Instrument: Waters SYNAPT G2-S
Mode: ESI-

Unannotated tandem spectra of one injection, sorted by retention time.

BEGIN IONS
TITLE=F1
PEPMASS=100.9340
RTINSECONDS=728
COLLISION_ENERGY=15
64.206 999
END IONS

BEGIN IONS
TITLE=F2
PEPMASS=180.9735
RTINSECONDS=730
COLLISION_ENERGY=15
54.802 837
99.964 594
119.050 675
140.946 999
END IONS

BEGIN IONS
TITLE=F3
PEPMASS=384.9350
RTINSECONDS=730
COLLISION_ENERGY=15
112.988 470
125.034 441
162.907 529
165.978 470
178.051 705
183.020 823
210.965 970
226.972 823
259.134 441
271.128 999
296.191 970
368.078 441
END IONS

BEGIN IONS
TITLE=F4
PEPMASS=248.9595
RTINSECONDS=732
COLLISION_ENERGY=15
120.046 293
163.154 360
169.928 200
194.803 280
211.156 373
214.904 213
222.071 999
222.163 213
229.930 386
240.178 266
END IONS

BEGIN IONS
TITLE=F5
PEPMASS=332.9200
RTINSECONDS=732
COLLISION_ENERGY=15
171.047 302
198.869 320
266.143 358
304.421 999
END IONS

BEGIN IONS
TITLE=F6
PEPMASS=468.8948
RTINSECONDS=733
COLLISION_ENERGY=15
112.984 999
112.989 215
136.982 262
180.973 119
227.107 191
235.020 326
253.005 270
390.834 127
413.074 159
END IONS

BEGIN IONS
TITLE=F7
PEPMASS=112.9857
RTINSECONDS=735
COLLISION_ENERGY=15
58.141 300
58.716 599
60.945 274
65.750 250
67.276 483
86.679 632
88.593 599
91.606 999
91.719 250
97.584 383
102.325 783
103.649 350
110.931 933
END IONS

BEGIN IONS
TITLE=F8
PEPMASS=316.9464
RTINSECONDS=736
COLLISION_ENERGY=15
112.986 705
112.998 999
136.897 911
247.025 500
END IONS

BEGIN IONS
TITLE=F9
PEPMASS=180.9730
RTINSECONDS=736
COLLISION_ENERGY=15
119.050 999
END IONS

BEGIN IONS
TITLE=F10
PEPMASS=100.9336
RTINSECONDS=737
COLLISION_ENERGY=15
99.927 999
END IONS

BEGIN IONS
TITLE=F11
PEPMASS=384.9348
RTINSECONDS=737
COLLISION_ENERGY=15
112.987 999
112.991 346
136.874 843
187.034 342
213.080 319
358.855 501
END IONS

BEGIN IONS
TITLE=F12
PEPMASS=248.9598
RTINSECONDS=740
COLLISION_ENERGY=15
97.098 500
107.120 528
112.987 744
123.079 749
142.082 500
170.834 531
188.053 999
191.813 718
204.018 468
210.240 562
229.029 500
232.968 687
END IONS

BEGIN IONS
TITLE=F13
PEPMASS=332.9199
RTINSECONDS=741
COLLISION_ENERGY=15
110.071 543
116.930 434
223.991 369
252.099 348
254.105 999
265.042 847
END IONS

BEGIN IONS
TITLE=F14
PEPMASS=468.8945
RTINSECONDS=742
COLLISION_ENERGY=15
102.020 51
112.986 999
180.968 109
226.962 80
233.005 90
252.898 61
367.387 113
395.113 90
END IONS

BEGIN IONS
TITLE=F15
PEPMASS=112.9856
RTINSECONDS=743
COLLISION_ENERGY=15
60.841 592
64.942 865
66.339 424
81.125 936
87.712 454
97.930 817
98.412 636
103.357 605
103.570 726
106.296 999
109.160 666
END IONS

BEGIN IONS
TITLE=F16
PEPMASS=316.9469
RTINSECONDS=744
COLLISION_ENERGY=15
63.982 234
112.987 999
169.034 578
211.044 297
248.069 281
271.009 281
286.972 234
END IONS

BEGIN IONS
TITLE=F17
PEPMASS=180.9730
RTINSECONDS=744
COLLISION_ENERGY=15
140.940 271
142.040 999
END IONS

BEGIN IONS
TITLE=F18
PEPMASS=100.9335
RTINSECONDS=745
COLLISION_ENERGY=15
99.926 999
END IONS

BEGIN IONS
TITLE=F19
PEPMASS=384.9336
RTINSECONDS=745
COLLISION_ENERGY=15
112.986 871
180.974 487
193.023 999
205.014 410
215.047 512
223.073 819
251.304 487
277.053 410
300.995 538
317.132 615
325.079 845
END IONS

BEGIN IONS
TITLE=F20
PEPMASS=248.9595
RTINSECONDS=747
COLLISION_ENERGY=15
79.049 423
94.044 365
105.968 692
112.984 382
138.979 672
150.125 557
167.010 365
179.160 557
193.064 999
196.194 980
217.976 788
218.150 711
END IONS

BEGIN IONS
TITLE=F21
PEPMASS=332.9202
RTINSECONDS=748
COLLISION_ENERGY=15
66.007 339
69.084 624
197.001 339
204.079 553
221.758 339
265.048 589
268.061 268
273.162 999
274.020 339
END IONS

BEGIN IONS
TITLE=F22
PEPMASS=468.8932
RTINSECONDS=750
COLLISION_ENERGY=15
96.961 112
112.983 999
112.989 171
114.931 151
119.051 201
171.104 226
217.032 120
229.981 409
293.130 164
END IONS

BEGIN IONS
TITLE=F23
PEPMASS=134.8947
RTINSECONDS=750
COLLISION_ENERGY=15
99.924 999
END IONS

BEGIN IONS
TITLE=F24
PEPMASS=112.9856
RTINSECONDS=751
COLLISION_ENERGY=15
51.149 306
56.977 373
68.239 480
84.524 200
90.858 999
99.926 240
107.215 262
END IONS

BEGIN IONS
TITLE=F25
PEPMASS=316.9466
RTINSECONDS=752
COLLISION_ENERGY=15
50.030 642
99.924 928
167.033 606
181.041 999
224.067 856
END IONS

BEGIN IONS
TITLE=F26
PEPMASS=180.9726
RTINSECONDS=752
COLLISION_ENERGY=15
83.117 999
END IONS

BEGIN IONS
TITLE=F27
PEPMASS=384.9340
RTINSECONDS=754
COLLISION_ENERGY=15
112.986 999
195.065 125
257.934 257
264.068 191
273.316 125
283.027 315
END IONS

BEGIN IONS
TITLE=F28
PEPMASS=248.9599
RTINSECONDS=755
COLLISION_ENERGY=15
86.918 452
161.876 452
164.114 835
178.987 356
191.038 465
193.941 356
212.097 616
212.865 397
216.236 602
226.941 575
230.988 260
235.952 999
236.023 246
246.170 547
END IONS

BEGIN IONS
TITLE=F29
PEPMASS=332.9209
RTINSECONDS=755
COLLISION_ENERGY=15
104.911 318
112.985 568
164.873 999
164.976 363
174.099 636
188.118 454
191.231 522
233.025 522
241.093 409
END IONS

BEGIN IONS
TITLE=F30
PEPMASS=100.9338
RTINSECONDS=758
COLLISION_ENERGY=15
69.837 999
END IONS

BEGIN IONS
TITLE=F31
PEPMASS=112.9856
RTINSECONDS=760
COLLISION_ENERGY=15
57.914 856
57.955 785
79.875 999
99.893 820
END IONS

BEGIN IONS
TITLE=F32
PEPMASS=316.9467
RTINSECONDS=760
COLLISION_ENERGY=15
112.984 596
119.048 999
121.032 828
134.032 484
159.068 428
159.889 599
163.855 428
189.083 457
END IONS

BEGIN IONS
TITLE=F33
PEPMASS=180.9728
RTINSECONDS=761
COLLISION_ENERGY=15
106.042 380
123.007 999
END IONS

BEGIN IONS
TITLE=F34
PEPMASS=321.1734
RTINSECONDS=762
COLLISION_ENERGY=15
80.964 512
102.956 365
148.056 682
163.867 390
170.003 341
178.993 463
209.027 609
240.017 999
253.814 609
301.669 512
END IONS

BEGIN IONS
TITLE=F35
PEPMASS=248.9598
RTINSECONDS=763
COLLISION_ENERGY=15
76.986 999
77.046 693
82.051 571
118.954 856
124.836 530
142.875 754
146.951 734
150.162 589
157.831 530
162.000 632
183.188 836
205.119 591
205.935 530
206.236 693
END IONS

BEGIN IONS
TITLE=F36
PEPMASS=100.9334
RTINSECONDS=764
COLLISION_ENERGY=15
100.932 999
END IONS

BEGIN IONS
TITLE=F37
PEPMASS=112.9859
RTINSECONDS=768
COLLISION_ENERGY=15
58.044 699
97.080 400
99.926 674
111.043 999
END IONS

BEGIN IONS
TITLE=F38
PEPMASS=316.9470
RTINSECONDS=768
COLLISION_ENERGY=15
112.985 999
116.927 170
189.056 500
218.943 340
233.080 261
270.217 409
276.156 204
END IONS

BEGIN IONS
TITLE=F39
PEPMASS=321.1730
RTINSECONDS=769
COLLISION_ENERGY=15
81.045 478
183.010 999
191.038 500
197.026 651
197.084 630
201.946 912
209.026 999
265.321 586
END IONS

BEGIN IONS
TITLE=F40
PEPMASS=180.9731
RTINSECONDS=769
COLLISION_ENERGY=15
56.461 730
153.061 999
END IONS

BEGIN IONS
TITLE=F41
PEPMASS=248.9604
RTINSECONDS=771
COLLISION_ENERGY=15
72.086 337
94.966 350
97.975 362
168.163 387
170.064 300
179.954 400
182.840 999
188.977 337
189.993 250
206.939 375
209.178 250
214.149 337
223.925 375
234.117 487
END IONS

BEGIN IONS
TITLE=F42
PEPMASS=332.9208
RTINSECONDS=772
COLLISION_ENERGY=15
112.982 713
112.987 999
113.990 633
149.007 715
197.153 412
223.045 742
227.205 522
290.099 605
END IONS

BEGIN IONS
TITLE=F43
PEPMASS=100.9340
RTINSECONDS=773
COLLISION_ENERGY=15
100.927 416
100.933 999
100.949 777
END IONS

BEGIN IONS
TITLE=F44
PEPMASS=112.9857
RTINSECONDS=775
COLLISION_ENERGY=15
50.666 500
54.893 542
55.464 999
58.211 399
58.425 214
59.511 214
60.260 200
61.514 252
62.936 228
65.466 257
67.991 314
71.217 757
90.813 228
98.392 457
END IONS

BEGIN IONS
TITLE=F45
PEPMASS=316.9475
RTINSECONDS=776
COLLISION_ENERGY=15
111.833 547
112.986 921
114.472 395
122.022 452
252.098 999
END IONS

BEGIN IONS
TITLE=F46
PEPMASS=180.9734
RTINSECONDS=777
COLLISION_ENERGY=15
81.297 891
95.013 567
100.501 999
133.837 405
END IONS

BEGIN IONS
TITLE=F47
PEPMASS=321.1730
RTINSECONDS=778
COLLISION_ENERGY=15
80.965 999
102.958 396
114.989 189
119.035 351
119.051 270
183.014 405
193.053 315
217.038 288
223.095 135
226.137 684
232.845 144
238.024 198
281.248 180
321.173 333
END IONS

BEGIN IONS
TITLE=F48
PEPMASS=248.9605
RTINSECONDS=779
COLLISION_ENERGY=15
59.962 375
61.958 708
91.999 500
107.024 708
148.054 791
159.892 333
161.050 479
184.000 999
184.160 416
189.013 395
190.993 458
219.083 937
236.064 583
241.142 333
END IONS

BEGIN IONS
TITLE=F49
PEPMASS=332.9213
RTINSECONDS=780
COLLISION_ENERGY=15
112.985 999
183.031 568
260.024 379
265.148 758
266.150 500
293.922 241
END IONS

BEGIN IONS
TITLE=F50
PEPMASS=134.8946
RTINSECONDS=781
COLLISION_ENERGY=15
99.923 999
134.895 283
END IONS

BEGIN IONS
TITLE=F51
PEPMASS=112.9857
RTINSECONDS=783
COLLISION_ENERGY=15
50.048 424
59.022 215
62.052 277
63.031 599
64.919 522
66.955 292
72.929 507
98.976 400
99.926 274
101.881 676
105.063 999
END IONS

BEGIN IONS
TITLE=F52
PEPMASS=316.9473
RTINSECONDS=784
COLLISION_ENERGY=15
112.986 636
167.062 999
219.974 454
228.049 484
END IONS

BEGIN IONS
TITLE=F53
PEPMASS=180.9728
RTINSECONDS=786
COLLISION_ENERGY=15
57.030 577
167.109 999
END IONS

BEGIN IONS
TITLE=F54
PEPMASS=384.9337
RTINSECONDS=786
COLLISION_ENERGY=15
112.985 504
112.989 521
117.041 296
136.910 407
141.089 351
182.052 481
206.897 351
251.006 999
257.006 351
301.030 296
END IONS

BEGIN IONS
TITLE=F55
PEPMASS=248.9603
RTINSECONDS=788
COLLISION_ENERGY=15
67.961 486
93.878 215
103.967 400
106.876 210
112.986 999
131.954 300
137.025 238
154.944 558
166.204 329
173.120 386
185.062 443
208.265 372
223.908 315
242.175 472
END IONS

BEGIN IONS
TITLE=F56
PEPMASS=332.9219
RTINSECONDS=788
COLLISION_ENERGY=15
84.992 315
99.926 163
112.987 999
131.035 250
157.087 163
200.034 195
207.192 195
223.995 174
265.047 391
284.991 348
288.942 163
END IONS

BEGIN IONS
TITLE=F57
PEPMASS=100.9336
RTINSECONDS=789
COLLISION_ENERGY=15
68.123 536
79.492 999
100.934 585
END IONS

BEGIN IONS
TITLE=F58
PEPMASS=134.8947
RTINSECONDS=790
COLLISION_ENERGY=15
99.928 999
134.895 740
END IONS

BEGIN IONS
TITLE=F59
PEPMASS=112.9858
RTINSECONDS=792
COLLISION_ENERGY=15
112.314 999
END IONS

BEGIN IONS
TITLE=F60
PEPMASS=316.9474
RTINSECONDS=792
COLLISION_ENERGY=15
89.896 180
96.962 409
99.924 204
112.986 999
113.984 121
116.928 114
145.031 144
149.998 144
166.053 363
244.093 121
267.040 166
275.080 439
END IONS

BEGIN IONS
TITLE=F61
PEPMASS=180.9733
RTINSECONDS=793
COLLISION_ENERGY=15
118.898 367
119.055 999
END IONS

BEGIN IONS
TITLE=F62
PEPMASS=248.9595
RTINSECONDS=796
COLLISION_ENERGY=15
66.062 669
75.956 469
89.991 711
101.988 489
112.985 856
116.941 466
118.154 449
125.051 550
133.962 693
136.064 652
145.031 550
207.967 999
224.266 489
227.045 714
END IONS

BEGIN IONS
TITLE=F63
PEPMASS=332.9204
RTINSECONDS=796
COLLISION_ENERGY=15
100.935 146
112.986 999
116.926 234
121.952 117
139.003 220
146.073 359
228.877 264
252.072 161
265.047 330
265.142 132
END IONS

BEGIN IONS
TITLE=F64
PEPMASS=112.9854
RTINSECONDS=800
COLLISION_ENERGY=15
59.799 420
62.271 999
99.928 291
END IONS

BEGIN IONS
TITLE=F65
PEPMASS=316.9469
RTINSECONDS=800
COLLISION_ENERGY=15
112.986 999
113.146 333
116.928 95
132.058 122
186.129 109
235.737 238
259.832 116
260.016 143
291.172 388
301.026 150
END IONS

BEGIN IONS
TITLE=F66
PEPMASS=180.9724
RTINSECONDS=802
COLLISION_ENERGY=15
77.355 612
119.051 838
157.079 999
END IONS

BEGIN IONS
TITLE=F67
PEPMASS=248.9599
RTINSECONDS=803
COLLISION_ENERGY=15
62.884 661
80.906 756
122.089 351
128.952 999
133.141 756
148.040 351
156.831 446
160.064 377
161.164 635
163.037 932
208.018 391
220.219 405
228.879 364
239.029 472
END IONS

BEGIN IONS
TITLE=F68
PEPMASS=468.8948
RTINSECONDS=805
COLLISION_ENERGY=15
50.025 44
99.927 52
112.986 999
114.991 52
130.085 53
135.005 58
179.056 35
180.971 45
180.976 41
194.922 38
198.063 109
199.025 84
285.832 43
327.192 52
END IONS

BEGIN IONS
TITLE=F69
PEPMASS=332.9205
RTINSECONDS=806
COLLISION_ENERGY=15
78.958 375
96.957 981
106.926 639
112.989 696
138.891 767
146.937 410
149.908 370
152.997 500
166.866 589
211.101 446
263.891 999
265.149 714
291.101 446
297.020 731
END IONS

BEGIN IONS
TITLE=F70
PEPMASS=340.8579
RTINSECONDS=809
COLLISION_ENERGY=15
102.933 481
108.975 254
116.879 232
120.891 248
132.904 999
133.903 189
146.925 421
148.901 976
151.026 200
164.912 205
176.860 195
186.863 238
206.836 394
234.825 275
END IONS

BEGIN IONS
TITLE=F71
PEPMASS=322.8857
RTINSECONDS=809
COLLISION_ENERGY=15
119.051 514
130.966 999
131.971 287
137.891 198
157.931 237
159.870 287
169.859 232
171.856 262
174.954 272
183.011 745
184.012 331
197.029 218
234.820 218
237.055 213
END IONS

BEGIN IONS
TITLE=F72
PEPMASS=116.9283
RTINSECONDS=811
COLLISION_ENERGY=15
99.918 143
99.926 999
100.926 309
101.933 127
116.931 626
END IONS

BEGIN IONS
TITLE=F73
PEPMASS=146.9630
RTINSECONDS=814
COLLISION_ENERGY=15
143.199 999
END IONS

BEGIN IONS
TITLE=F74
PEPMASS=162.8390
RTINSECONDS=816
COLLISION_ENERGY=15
79.958 999
119.812 390
162.836 500
162.843 717
END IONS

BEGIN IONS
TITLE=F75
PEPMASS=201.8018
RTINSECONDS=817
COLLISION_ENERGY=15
93.034 590
99.927 384
99.942 538
125.873 410
141.867 410
164.834 203
164.839 999
166.866 820
169.863 410
END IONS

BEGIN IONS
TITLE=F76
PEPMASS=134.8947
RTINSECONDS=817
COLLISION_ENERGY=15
91.918 899
119.474 999
END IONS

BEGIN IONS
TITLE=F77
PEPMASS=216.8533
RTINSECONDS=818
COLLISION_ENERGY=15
128.875 340
129.869 639
158.910 619
172.864 519
199.847 667
199.852 150
216.853 999
END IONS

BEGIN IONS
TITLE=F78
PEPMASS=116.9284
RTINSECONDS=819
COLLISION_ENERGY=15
52.919 503
99.925 651
100.927 311
116.928 999
END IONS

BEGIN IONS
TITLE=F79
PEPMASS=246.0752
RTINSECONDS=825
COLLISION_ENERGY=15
77.040 406
79.956 431
96.961 999
97.957 515
147.890 297
154.948 297
155.947 375
155.954 312
157.911 281
167.864 281
203.828 390
208.865 500
209.859 468
246.076 546
END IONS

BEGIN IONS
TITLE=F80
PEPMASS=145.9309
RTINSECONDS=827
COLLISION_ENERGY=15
75.710 781
76.567 413
97.007 890
97.594 999
122.549 434
END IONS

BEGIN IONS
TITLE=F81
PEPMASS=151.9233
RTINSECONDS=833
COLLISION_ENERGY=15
133.789 999
END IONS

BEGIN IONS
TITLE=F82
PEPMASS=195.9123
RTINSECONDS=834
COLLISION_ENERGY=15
147.440 999
END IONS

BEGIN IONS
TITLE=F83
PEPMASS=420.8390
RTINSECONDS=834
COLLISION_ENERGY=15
102.949 480
130.889 999
146.938 473
148.900 465
149.902 450
149.907 663
151.923 587
174.876 512
174.882 648
206.853 892
218.865 649
218.871 819
250.841 884
294.830 557
END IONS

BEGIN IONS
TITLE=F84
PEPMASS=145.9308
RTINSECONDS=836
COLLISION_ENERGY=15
63.522 463
63.709 999
71.778 366
76.557 804
99.391 627
100.361 826
109.619 512
END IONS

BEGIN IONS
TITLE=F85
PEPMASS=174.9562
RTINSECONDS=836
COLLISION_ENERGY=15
146.959 999
END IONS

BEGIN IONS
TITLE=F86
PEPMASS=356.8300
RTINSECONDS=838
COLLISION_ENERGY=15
76.971 107
132.903 187
148.899 145
150.915 202
205.842 113
206.849 999
207.852 243
207.858 128
220.245 152
220.830 125
221.835 184
222.842 116
225.866 128
229.874 140
END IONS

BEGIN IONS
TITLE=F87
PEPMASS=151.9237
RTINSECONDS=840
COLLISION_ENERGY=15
116.948 999
END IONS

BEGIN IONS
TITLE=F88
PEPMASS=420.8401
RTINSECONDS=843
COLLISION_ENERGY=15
130.889 333
131.900 316
146.939 580
149.909 516
150.914 317
151.925 533
174.879 613
195.914 233
204.856 416
206.849 999
218.848 289
239.900 266
250.838 193
294.824 211
END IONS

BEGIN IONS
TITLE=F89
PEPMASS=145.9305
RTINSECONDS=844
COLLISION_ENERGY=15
59.058 999
61.437 659
75.651 454
122.306 659
END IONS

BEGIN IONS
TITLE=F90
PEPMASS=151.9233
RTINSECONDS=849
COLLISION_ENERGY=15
131.897 999
END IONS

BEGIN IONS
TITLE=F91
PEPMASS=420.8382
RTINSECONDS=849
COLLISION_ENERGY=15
102.949 433
131.898 734
146.939 924
146.943 592
149.907 734
174.879 999
204.853 409
206.851 734
218.870 409
222.846 879
239.900 409
261.884 397
262.852 397
352.857 397
END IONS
